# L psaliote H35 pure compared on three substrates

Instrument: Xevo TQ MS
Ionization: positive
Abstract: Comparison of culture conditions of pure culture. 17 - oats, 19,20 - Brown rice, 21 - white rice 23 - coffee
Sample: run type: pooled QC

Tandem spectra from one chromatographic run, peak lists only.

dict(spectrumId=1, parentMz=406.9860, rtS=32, peaks=[(275.0119, 1.00), (303.0067, 0.83), (301.0262, 0.25), (200.0005, 0.17), (304.0156, 0.17), (321.0160, 0.13), (141.9953, 0.11), (284.9940, 0.09), (276.0098, 0.07), (231.9626, 0.07), (303.9988, 0.07), (277.0165, 0.06), (290.0186, 0.06), (346.9948, 0.06), (139.9787, 0.05), (302.0092, 0.05), (335.0241, 0.05), (363.0302, 0.05), (391.0270, 0.05), (157.9942, 0.04), (157.9851, 0.04), (243.9923, 0.04)])

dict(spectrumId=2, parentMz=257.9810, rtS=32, peaks=[(240.0224, 1.00), (213.0816, 0.81), (157.9904, 0.70), (197.9738, 0.55), (217.0078, 0.42), (241.0248, 0.36), (179.0023, 0.34), (184.0058, 0.34), (172.9800, 0.34), (172.0198, 0.29), (174.9931, 0.28), (174.0371, 0.28), (141.9918, 0.28), (155.9702, 0.27), (156.9769, 0.25), (177.0587, 0.25), (215.9911, 0.24), (198.9936, 0.21), (219.0275, 0.21), (177.9939, 0.21), (156.9926, 0.16), (140.9894, 0.15)])

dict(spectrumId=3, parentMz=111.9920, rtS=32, peaks=[(95.0326, 1.00), (95.0236, 0.77), (81.0466, 0.74), (70.0271, 0.53)])

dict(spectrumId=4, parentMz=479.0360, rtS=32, peaks=[(268.0128, 1.00), (460.0452, 0.67), (312.0048, 0.48), (404.0548, 0.43), (432.0506, 0.27), (461.0481, 0.20), (388.0630, 0.17), (112.9567, 0.13), (269.0150, 0.13), (405.0608, 0.12), (416.0564, 0.12), (360.0634, 0.12), (433.0494, 0.11), (148.9909, 0.10), (434.0602, 0.09), (332.0732, 0.09), (293.0182, 0.09), (122.9789, 0.08), (124.9948, 0.07), (288.0238, 0.07), (406.0632, 0.07), (140.9892, 0.07)])

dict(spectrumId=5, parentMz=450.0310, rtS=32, peaks=[(248.9938, 1.00), (190.9865, 0.47), (275.0332, 0.43), (262.0010, 0.23), (432.0522, 0.22), (189.9810, 0.19), (303.0249, 0.18), (406.0682, 0.17), (212.0002, 0.15), (235.9869, 0.14), (136.0611, 0.14), (345.0375, 0.13), (302.0587, 0.12), (240.0237, 0.12), (376.0576, 0.12), (260.0127, 0.11), (291.0261, 0.11), (261.0219, 0.11), (167.0025, 0.10), (252.9913, 0.10), (198.9950, 0.09), (234.9798, 0.09)])

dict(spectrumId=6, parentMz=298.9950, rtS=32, peaks=[(258.9891, 1.00), (212.9835, 0.61), (141.9941, 0.28), (252.0273, 0.24), (257.0231, 0.24), (240.0210, 0.22), (199.9991, 0.19), (166.9762, 0.15), (139.9817, 0.15), (197.9719, 0.11), (215.0073, 0.10), (194.9733, 0.10), (257.0019, 0.10), (166.9872, 0.10), (196.9872, 0.10), (281.0585, 0.10), (155.9727, 0.10), (283.0508, 0.10), (259.0150, 0.10), (214.9926, 0.10), (182.9665, 0.09), (253.0346, 0.09)])

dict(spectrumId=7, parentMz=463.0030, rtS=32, peaks=[(306.9978, 1.00), (405.0365, 0.51), (335.0324, 0.45), (301.0244, 0.38), (175.0833, 0.34), (321.0164, 0.30), (240.0198, 0.28), (307.9968, 0.25), (379.0206, 0.24), (349.0175, 0.24), (223.9647, 0.18), (197.9693, 0.17), (122.0208, 0.16), (291.0246, 0.15), (207.9697, 0.15), (179.9708, 0.15), (377.0422, 0.13), (391.0167, 0.13), (375.0261, 0.12), (196.9688, 0.11), (376.0630, 0.11), (194.9548, 0.11)])

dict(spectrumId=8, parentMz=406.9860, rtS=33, peaks=[(303.0069, 1.00), (275.0103, 0.79), (301.0261, 0.26), (304.0088, 0.18), (199.9996, 0.18), (276.0148, 0.17), (305.0107, 0.12), (290.0230, 0.11), (391.0235, 0.10), (321.0144, 0.09), (166.9929, 0.07), (335.0378, 0.06), (277.0197, 0.06), (344.0689, 0.05), (231.9672, 0.05), (141.9929, 0.05), (302.0348, 0.05), (232.9719, 0.04), (157.9900, 0.04), (317.9896, 0.04), (302.0106, 0.04), (307.0004, 0.04)])

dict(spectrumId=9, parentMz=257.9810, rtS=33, peaks=[(240.0193, 1.00), (213.0818, 0.93), (197.9744, 0.64), (184.0078, 0.54), (157.9900, 0.53), (141.9948, 0.45), (155.9737, 0.40), (217.0103, 0.37), (156.9806, 0.33), (174.0329, 0.32), (172.9797, 0.32), (172.0147, 0.25), (196.0053, 0.23), (177.0591, 0.23), (174.9916, 0.21), (197.0062, 0.21), (195.0752, 0.18), (199.9951, 0.18), (140.9885, 0.18), (240.0781, 0.17), (241.0143, 0.15), (239.0094, 0.15)])

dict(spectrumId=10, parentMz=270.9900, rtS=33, peaks=[(141.9956, 1.00), (185.9838, 0.57), (256.0129, 0.17), (189.0093, 0.17), (157.9873, 0.15), (136.0625, 0.10), (139.9786, 0.10), (225.0335, 0.09), (230.0625, 0.09), (191.0257, 0.09), (140.9718, 0.08), (186.9850, 0.08), (139.9861, 0.08), (186.0331, 0.07), (211.0665, 0.07), (252.1043, 0.07), (256.0772, 0.07), (229.0262, 0.07), (233.0068, 0.07), (155.9743, 0.07), (214.0155, 0.06), (137.0636, 0.06)])

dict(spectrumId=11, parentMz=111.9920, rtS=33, peaks=[(96.0456, 1.00), (96.0043, 0.60), (94.0287, 0.31)])

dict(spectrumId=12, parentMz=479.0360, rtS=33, peaks=[(268.0141, 1.00), (460.0470, 0.58), (312.0045, 0.36), (404.0559, 0.22), (269.0157, 0.20), (388.0576, 0.13), (306.0229, 0.13), (461.0404, 0.13), (405.0513, 0.13), (432.0485, 0.12), (416.0536, 0.12), (332.0741, 0.10), (112.9568, 0.08), (305.0208, 0.06), (256.9857, 0.06), (151.0084, 0.06), (461.0596, 0.06), (140.9867, 0.06), (462.0538, 0.06), (342.0537, 0.06), (148.9906, 0.06), (184.0072, 0.06)])

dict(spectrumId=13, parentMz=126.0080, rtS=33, peaks=[(112.0389, 1.00), (108.0415, 0.02), (110.0251, 0.02), (109.0491, 0.02), (80.0481, 0.01), (85.9551, 0.01)])

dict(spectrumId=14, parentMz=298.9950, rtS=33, peaks=[(258.9886, 1.00), (212.9831, 0.75), (166.9783, 0.48), (257.0174, 0.44), (214.9993, 0.43), (252.0334, 0.41), (258.0133, 0.29), (230.9929, 0.26), (259.9936, 0.26), (269.9764, 0.22), (141.9956, 0.21), (182.9745, 0.17), (199.9990, 0.17), (214.9870, 0.17), (139.9803, 0.16), (256.0190, 0.14), (157.9912, 0.14), (280.0222, 0.13), (155.9748, 0.13), (253.0307, 0.13), (197.9685, 0.13), (243.0227, 0.12)])

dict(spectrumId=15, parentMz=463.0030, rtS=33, peaks=[(306.9980, 1.00), (301.0217, 0.54), (335.0343, 0.36), (263.0094, 0.33), (405.0273, 0.25), (207.9670, 0.25), (349.0133, 0.24), (223.9623, 0.23), (405.0481, 0.21), (307.9972, 0.20), (240.0214, 0.17), (319.0129, 0.16), (277.9733, 0.16), (379.0149, 0.15), (233.0096, 0.15), (174.0745, 0.15), (330.0244, 0.14), (317.0197, 0.14), (321.0212, 0.13), (432.0518, 0.13), (391.0241, 0.12), (416.0554, 0.12)])

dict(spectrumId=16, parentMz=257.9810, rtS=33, peaks=[(240.0173, 1.00), (156.9802, 0.50), (213.0801, 0.50), (141.9961, 0.46), (172.0150, 0.45), (157.9925, 0.40), (155.9742, 0.31), (177.0601, 0.30), (197.9705, 0.29), (174.0385, 0.26), (184.0061, 0.25), (174.9898, 0.22), (239.0568, 0.21), (139.9791, 0.19), (219.0264, 0.19), (196.0048, 0.18), (172.9772, 0.18), (239.0113, 0.18), (242.0308, 0.16), (241.0337, 0.14), (126.9720, 0.14), (138.0506, 0.14)])

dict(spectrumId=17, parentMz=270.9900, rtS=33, peaks=[(185.9851, 1.00), (141.9957, 0.82), (256.0129, 0.33), (252.1041, 0.17), (191.0325, 0.17), (255.0590, 0.15), (211.0653, 0.12), (229.0203, 0.11), (189.0090, 0.11), (199.9979, 0.11), (230.0363, 0.10), (136.0609, 0.09), (155.9728, 0.09), (157.9873, 0.08), (230.0646, 0.08), (168.0638, 0.07), (139.9865, 0.07), (140.9868, 0.06), (143.9911, 0.06), (191.9730, 0.06), (255.1028, 0.06), (208.0270, 0.06)])

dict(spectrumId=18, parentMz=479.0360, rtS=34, peaks=[(268.0141, 1.00), (312.0029, 0.55), (460.0430, 0.43), (404.0528, 0.27), (269.0153, 0.14), (112.9551, 0.13), (461.0489, 0.13), (286.0275, 0.10), (388.0649, 0.10), (155.9752, 0.08), (432.0533, 0.08), (416.0605, 0.07), (313.0091, 0.07), (148.9936, 0.06), (332.0784, 0.06), (406.0688, 0.05), (287.0277, 0.05), (122.9770, 0.05), (360.0675, 0.05), (376.0304, 0.04), (322.9761, 0.04), (151.0106, 0.04)])

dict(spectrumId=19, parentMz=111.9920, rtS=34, peaks=[(96.0088, 1.00), (67.0573, 0.27), (68.0368, 0.27), (94.0268, 0.16)])

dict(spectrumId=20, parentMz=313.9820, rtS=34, peaks=[(141.9954, 1.00), (157.9905, 0.70), (139.9803, 0.45), (140.9870, 0.42), (225.0316, 0.41), (250.0135, 0.33), (184.0059, 0.33), (155.9754, 0.33), (241.0266, 0.31), (185.9839, 0.28), (278.0139, 0.24), (207.0211, 0.24), (230.9797, 0.22), (189.0108, 0.22), (296.0205, 0.22), (224.0218, 0.22), (151.0062, 0.20), (267.0165, 0.19), (199.9998, 0.19), (270.0272, 0.18), (279.0180, 0.17), (166.9930, 0.16)])

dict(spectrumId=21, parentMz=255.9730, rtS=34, peaks=[(211.0643, 1.00), (213.0814, 0.66), (240.0230, 0.46), (157.9901, 0.33), (229.0776, 0.27), (141.9946, 0.24), (197.9704, 0.22), (155.9754, 0.21), (240.0555, 0.18), (212.0527, 0.17), (214.9976, 0.16), (217.0063, 0.14), (212.0643, 0.13), (139.9758, 0.13), (177.0604, 0.13), (99.9479, 0.12), (172.0184, 0.11), (172.9793, 0.11), (174.0308, 0.10), (231.0941, 0.10), (241.0189, 0.09), (140.9825, 0.08)])

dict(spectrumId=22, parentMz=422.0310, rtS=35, peaks=[(291.0279, 1.00), (376.0131, 0.87), (136.0617, 0.85), (290.0179, 0.76), (330.0039, 0.42), (212.9856, 0.29), (319.0247, 0.28), (322.0248, 0.27), (357.9987, 0.27), (273.0115, 0.26), (172.9793, 0.24), (248.9956, 0.23), (322.0084, 0.18), (256.9938, 0.17), (235.9660, 0.15), (297.0248, 0.15), (336.0314, 0.14), (250.0057, 0.14), (226.9846, 0.13), (377.0229, 0.13), (258.9853, 0.12), (292.0255, 0.12)])

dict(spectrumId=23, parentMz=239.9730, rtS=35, peaks=[(200.0013, 1.00), (139.9797, 0.38), (157.9908, 0.32), (199.0018, 0.29), (225.0293, 0.22), (141.9921, 0.16), (154.0334, 0.16), (156.9825, 0.14), (201.0068, 0.14), (200.9692, 0.13), (197.9832, 0.13), (202.0012, 0.13), (200.9860, 0.11), (156.0145, 0.10), (138.9741, 0.09), (222.1758, 0.09), (201.0322, 0.09), (155.9769, 0.09), (155.9670, 0.08), (126.0405, 0.08), (157.9784, 0.08), (181.0051, 0.08)])

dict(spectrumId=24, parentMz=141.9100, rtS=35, peaks=[(116.0470, 1.00), (102.0145, 0.61), (116.0093, 0.37), (124.0446, 0.31), (123.0464, 0.30), (102.9549, 0.28), (103.0002, 0.27), (100.9526, 0.27), (113.0625, 0.24), (82.0543, 0.22), (118.0068, 0.19), (123.0359, 0.17), (116.0195, 0.17), (123.0221, 0.15), (119.0341, 0.15), (117.0224, 0.14), (90.0405, 0.13), (100.9598, 0.12), (81.0439, 0.10), (95.0514, 0.09), (103.9534, 0.09), (112.0351, 0.08)])

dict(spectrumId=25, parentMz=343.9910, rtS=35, peaks=[(298.0372, 1.00), (252.0327, 0.28), (299.0413, 0.19), (280.0256, 0.17), (141.9954, 0.14), (228.9793, 0.14), (297.0342, 0.12), (300.0374, 0.11), (182.9739, 0.09), (279.0196, 0.08), (253.0340, 0.07), (299.0270, 0.06), (210.9692, 0.06), (157.9905, 0.05), (282.0281, 0.05), (211.9751, 0.03), (281.0312, 0.03), (303.0034, 0.03), (302.0304, 0.03), (251.0380, 0.02), (183.9784, 0.02), (254.0315, 0.02)])

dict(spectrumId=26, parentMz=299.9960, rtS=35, peaks=[(258.9893, 1.00), (212.9828, 0.79), (214.9947, 0.49), (166.9781, 0.24), (194.9717, 0.24), (239.0646, 0.18), (262.0204, 0.13), (259.9977, 0.13), (140.9700, 0.12), (283.0529, 0.12), (262.0043, 0.12), (170.9746, 0.10), (139.9816, 0.10), (141.9931, 0.10), (184.9958, 0.09), (200.0021, 0.09), (253.0338, 0.09), (213.9855, 0.09), (230.9934, 0.08), (257.9797, 0.08), (240.9794, 0.08), (182.9743, 0.07)])

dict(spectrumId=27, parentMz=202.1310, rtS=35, peaks=[(102.0907, 1.00), (162.0610, 0.32), (184.9976, 0.26), (141.9963, 0.22), (165.0733, 0.20), (146.0695, 0.16), (162.0499, 0.15), (142.1019, 0.12), (128.1022, 0.12), (184.9818, 0.12), (188.0438, 0.11), (144.0470, 0.11), (158.9604, 0.11), (185.9919, 0.10), (170.0426, 0.10), (166.0071, 0.10), (186.0657, 0.10), (98.0945, 0.09), (68.0489, 0.09), (97.9700, 0.08), (197.0121, 0.08), (146.1083, 0.07)])

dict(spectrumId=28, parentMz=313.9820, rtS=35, peaks=[(141.9961, 1.00), (139.9804, 0.53), (157.9898, 0.49), (189.0093, 0.41), (207.0205, 0.33), (241.0266, 0.28), (140.9874, 0.27), (225.0328, 0.26), (185.9852, 0.23), (124.9938, 0.22), (230.9831, 0.22), (298.0385, 0.18), (250.0118, 0.18), (184.0040, 0.18), (299.0064, 0.17), (151.0076, 0.15), (155.9741, 0.15), (279.0173, 0.14), (270.0274, 0.13), (273.0058, 0.13), (122.9781, 0.13), (197.0127, 0.13)])

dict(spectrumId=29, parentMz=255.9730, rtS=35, peaks=[(213.0827, 1.00), (211.0629, 0.52), (240.0205, 0.40), (177.0595, 0.28), (197.9678, 0.23), (157.9913, 0.23), (195.0726, 0.22), (239.0616, 0.20), (241.0221, 0.19), (155.9743, 0.19), (215.1110, 0.19), (141.9962, 0.18), (184.0043, 0.18), (240.0594, 0.16), (229.0800, 0.15), (124.9927, 0.15), (212.0679, 0.15), (212.0388, 0.15), (174.0348, 0.14), (180.9728, 0.13), (217.9583, 0.13), (130.0459, 0.12)])

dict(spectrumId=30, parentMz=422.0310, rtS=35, peaks=[(376.0086, 1.00), (290.0199, 0.63), (212.9852, 0.46), (136.0643, 0.45), (291.0276, 0.42), (258.9917, 0.39), (330.0090, 0.25), (377.0125, 0.22), (319.0253, 0.20), (329.9940, 0.19), (214.9974, 0.17), (273.0243, 0.17), (226.9928, 0.16), (53.9390, 0.16), (234.9794, 0.15), (358.0022, 0.15), (378.0148, 0.15), (172.9734, 0.14), (283.0497, 0.13), (339.0264, 0.13), (277.0428, 0.12), (249.9923, 0.12)])
